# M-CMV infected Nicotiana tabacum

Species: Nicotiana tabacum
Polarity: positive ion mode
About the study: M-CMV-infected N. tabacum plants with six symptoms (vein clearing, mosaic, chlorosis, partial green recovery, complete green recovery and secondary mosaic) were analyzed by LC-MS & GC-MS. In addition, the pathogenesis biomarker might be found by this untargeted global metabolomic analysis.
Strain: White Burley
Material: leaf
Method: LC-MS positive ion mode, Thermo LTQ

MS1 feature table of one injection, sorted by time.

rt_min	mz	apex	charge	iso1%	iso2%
0.76	291.2	1.4e4	-	-	-
0.77	525.9	3.5e4	1	23	-
0.77	82.5	2.0e4	-	-	-
0.77	353.0	1.6e4	-	-	-
0.77	439.4	1.5e4	1	29	-
0.78	278.4	3.5e4	-	-	-
0.78	688.0	3.0e4	1	47	-
0.78	115.1	2.4e4	-	-	-
0.78	143.1	2.1e4	-	-	-
0.79	144.1	4.8e4	-	-	-
0.79	372.2	1.8e4	-	-	-
0.80	225.1	5.6e4	-	-	-
0.80	224.2	3.3e4	-	-	-
0.80	310.0	2.3e4	-	-	-
0.80	400.8	1.6e4	-	-	-
0.80	248.0	3.6e4	-	-	-
0.80	215.1	2.2e4	-	-	-
0.80	240.1	2.1e4	-	-	-
0.81	401.7	6.0e4	1	16	-
0.82	589.9	2.5e4	1	26	-
0.82	702.0	4.0e4	-	-	-
0.82	475.0	3.2e4	1	29	20
0.82	296.1	2.2e4	-	-	-
0.82	589.4	2.2e4	-	-	-
0.82	816.7	2.0e4	-	-	-
0.82	932.1	1.3e4	-	-	-
0.83	677.0	5.6e4	-	-	-
0.83	218.1	1.7e4	-	-	-
0.83	669.2	1.6e4	-	-	-
0.84	474.8	3.5e4	-	-	-
0.84	676.3	2.0e4	-	-	-
0.84	449.7	1.7e4	-	-	-
0.84	269.2	1.6e4	-	-	-
0.84	295.4	2.5e4	-	-	-
0.85	91.9	2.4e4	-	-	-
0.85	306.1	2.2e4	-	-	-
0.85	244.2	1.9e4	-	-	-
0.85	179.2	6.9e4	-	-	-
0.85	182.1	5.6e4	-	-	-
0.85	190.1	3.9e4	-	-	-
0.85	123.1	2.8e4	-	-	-
0.85	138.0	2.5e4	-	-	-
0.86	206.2	4.1e4	-	-	-
0.86	266.1	1.6e4	-	-	-
0.87	162.0	6.8e4	-	-	-
0.87	264.2	5.0e4	-	-	-
0.87	267.1	3.8e4	1	30	-
0.87	445.0	1.7e4	-	-	-
0.87	265.3	1.6e4	-	-	-
0.87	293.2	1.4e4	-	-	-
0.87	436.9	1.8e4	1	35	-
0.87	441.0	1.5e4	-	-	-
0.88	133.0	6.3e4	-	-	-
0.88	249.1	2.4e4	-	-	-
0.89	472.7	3.7e4	1	18	-
0.89	285.6	2.2e4	-	-	-
0.89	236.1	2.0e4	-	-	-
0.89	325.1	1.8e4	-	-	-
0.89	340.2	6.4e4	-	-	-
0.89	192.1	3.3e4	-	-	-
0.89	245.2	2.4e4	-	-	-
0.89	456.9	1.5e4	1	45	-
0.90	157.0	4.7e4	-	-	-
0.90	610.1	2.5e4	1	23	14
0.90	214.1	1.6e4	-	-	-
0.91	208.9	6.1e4	-	-	-
0.91	246.3	4.3e4	-	-	-
0.91	522.1	4.0e4	1	19	-
0.91	369.2	2.3e4	-	-	-
0.91	368.6	1.4e4	-	-	-
0.92	413.9	2.8e4	1	40	-
0.92	196.0	2.4e4	-	-	-
0.92	286.3	1.3e4	-	-	-
0.93	217.1	1.8e4	-	-	-
0.93	270.3	1.4e4	-	-	-
0.94	287.1	4.4e4	-	-	-
0.94	132.1	3.9e4	-	-	-
0.94	341.2	3.1e4	1	29	-
0.94	284.2	1.3e4	-	-	-
0.94	303.1	5.0e4	-	-	-
0.94	247.3	2.5e4	-	-	-
0.95	88.0	1.7e4	-	-	-
0.96	179.2	2.4e4	-	-	-
0.96	300.2	2.3e4	-	-	-
0.96	208.2	1.9e4	-	-	-
0.96	122.1	1.5e4	-	-	-
0.96	144.1	3.6e4	-	-	-
0.97	220.2	4.8e4	1	20	-
0.97	235.0	3.4e4	-	-	-
0.97	396.0	3.1e4	1	21	-
0.97	197.2	1.9e4	-	-	-
0.97	191.0	1.9e4	-	-	-
0.97	234.1	1.8e4	-	-	-
0.97	292.0	1.4e4	-	-	-
0.97	178.1	1.4e4	-	-	-
0.98	395.2	1.5e4	-	-	-
0.99	174.1	4.2e4	-	-	-
0.99	233.2	2.6e4	-	-	-
0.99	274.1	1.8e4	-	-	-
0.99	662.2	1.5e4	1	30	-
1.00	346.1	2.9e4	-	-	-
1.00	484.3	2.3e4	1	29	25
1.01	515.4	3.3e4	1	34	7
1.02	219.2	5.3e4	-	-	-
1.02	186.1	4.2e4	-	-	-
1.02	217.2	4.1e4	-	-	-
1.02	139.0	3.2e4	-	-	-
1.02	295.3	1.9e4	-	-	-
1.02	477.4	1.5e4	1	34	-
1.03	304.1	5.3e4	1	24	-
1.03	86.0	4.0e4	-	-	-
1.05	189.2	4.2e4	-	-	-
1.05	164.1	3.3e4	-	-	-
1.05	260.2	1.4e4	-	-	-
1.06	238.1	4.8e4	1	22	-
1.07	244.2	5.7e4	-	-	-
1.07	192.2	5.4e4	-	-	-
1.07	182.0	4.5e4	-	-	-
1.07	245.1	3.9e4	-	-	-
1.07	284.2	1.4e4	-	-	-
1.07	194.2	3.5e4	-	-	-
1.08	338.2	4.3e4	-	-	-
1.09	447.9	5.3e4	1	30	-
1.09	243.0	3.0e4	-	-	-
1.09	230.0	1.4e4	-	-	-
1.10	130.1	5.8e4	-	-	-
1.10	317.2	1.5e4	-	-	-
1.11	221.9	6.1e4	-	-	-
1.11	263.2	2.8e4	-	-	-
1.12	415.1	2.8e4	-	-	-
1.12	296.0	2.8e4	-	-	-
1.12	515.3	2.6e4	-	-	-
1.12	303.6	3.7e4	-	-	-
1.12	402.8	3.1e4	1	34	-
1.12	213.0	1.9e4	-	-	-
1.12	657.2	1.4e4	-	-	-
1.12	359.2	1.3e4	-	-	-
1.13	225.9	4.9e4	-	-	-
1.13	608.0	4.2e4	-	-	-
1.13	430.9	4.1e4	1	19	-
1.13	662.0	3.6e4	-	-	-
1.13	391.3	3.5e4	1	42	-
1.13	175.1	3.1e4	-	-	-
1.13	663.1	2.5e4	1	48	-
1.13	107.0	2.0e4	-	-	-
1.13	510.1	1.9e4	-	-	-
1.13	610.2	1.8e4	1	45	-
1.13	513.0	1.7e4	-	-	-
1.14	301.9	3.7e4	-	-	-
1.14	142.2	5.4e4	-	-	-
1.14	301.3	1.4e4	-	-	-
1.15	169.1	3.1e4	-	-	-
1.15	206.2	2.5e4	-	-	-
1.15	216.2	1.6e4	-	-	-
1.15	177.0	1.5e4	-	-	-
1.16	215.1	6.0e4	-	-	-
1.16	229.2	4.7e4	-	-	-
1.16	286.1	3.1e4	-	-	-
1.16	314.1	3.0e4	-	-	-
1.16	624.1	2.6e4	-	-	-
1.16	344.2	2.2e4	-	-	-
1.16	231.2	2.2e4	-	-	-
1.16	319.3	1.5e4	-	-	-
1.16	288.2	1.4e4	-	-	-
1.16	308.2	1.4e4	-	-	-
1.16	323.0	5.2e4	-	-	-
1.16	515.4	2.8e4	-	-	-
1.16	196.0	2.6e4	-	-	-
1.16	132.1	2.5e4	-	-	-
1.16	222.9	2.1e4	-	-	-
1.17	197.4	5.2e4	-	-	-
1.17	322.3	4.5e4	-	-	-
1.17	220.1	2.2e4	-	-	-
1.17	314.6	1.7e4	-	-	-
1.17	309.0	1.5e4	-	-	-
1.17	276.0	1.5e4	-	-	-
1.18	360.2	5.8e4	-	-	-
1.18	123.1	2.8e4	-	-	-
1.18	247.0	2.2e4	-	-	-
1.18	273.0	1.6e4	-	-	-
1.18	235.2	4.1e4	-	-	-
1.19	442.0	2.2e4	-	-	-
1.19	138.2	1.5e4	-	-	-
1.19	309.9	1.4e4	-	-	-
1.20	338.1	1.4e4	-	-	-
1.21	236.9	3.2e4	-	-	-
1.21	646.8	2.3e4	-	-	-
1.21	88.0	2.2e4	-	-	-
1.21	227.1	1.7e4	-	-	-
1.21	441.0	6.0e4	-	-	-
1.21	402.8	5.2e4	-	-	-
1.21	224.2	4.3e4	-	-	-
1.21	238.8	2.4e4	-	-	-
1.21	81.0	1.6e4	-	-	-
1.22	646.0	1.6e4	-	-	-
1.23	235.2	4.7e4	-	-	-
1.23	837.8	1.7e4	-	-	-
1.24	440.3	4.4e4	-	-	-
1.25	354.3	5.4e4	-	-	-
1.25	110.2	1.8e4	-	-	-
